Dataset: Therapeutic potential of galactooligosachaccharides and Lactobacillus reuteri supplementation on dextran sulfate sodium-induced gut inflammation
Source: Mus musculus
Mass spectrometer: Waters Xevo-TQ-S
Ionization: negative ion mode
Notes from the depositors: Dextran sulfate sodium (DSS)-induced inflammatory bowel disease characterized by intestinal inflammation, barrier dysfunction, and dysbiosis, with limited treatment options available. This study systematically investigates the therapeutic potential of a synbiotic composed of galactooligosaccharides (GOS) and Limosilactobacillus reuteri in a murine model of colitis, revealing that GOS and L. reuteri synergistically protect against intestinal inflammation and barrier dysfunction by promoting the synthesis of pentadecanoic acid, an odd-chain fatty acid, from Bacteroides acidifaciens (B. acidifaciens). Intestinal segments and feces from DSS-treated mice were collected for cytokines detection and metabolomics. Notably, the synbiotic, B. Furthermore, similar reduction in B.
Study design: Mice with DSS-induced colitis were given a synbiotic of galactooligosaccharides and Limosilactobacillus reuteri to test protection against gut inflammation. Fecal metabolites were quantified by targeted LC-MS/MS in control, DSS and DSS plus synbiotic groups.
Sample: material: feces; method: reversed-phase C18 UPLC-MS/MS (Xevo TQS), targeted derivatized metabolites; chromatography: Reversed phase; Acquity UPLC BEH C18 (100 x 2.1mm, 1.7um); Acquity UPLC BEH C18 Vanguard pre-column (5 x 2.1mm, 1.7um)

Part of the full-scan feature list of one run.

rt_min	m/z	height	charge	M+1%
11.74	348.200	1.1e4	-	-
11.87	360.200	4.7e5	-	-
11.93	350.200	2.8e4	-	-
11.94	348.200	1.0e6	-	-
11.96	360.200	6.6e5	-	-
12.01	350.200	1.6e6	-	-
12.02	348.200	2.7e6	-	-
12.16	348.200	5.8e3	-	-
12.22	360.200	2.5e4	-	-
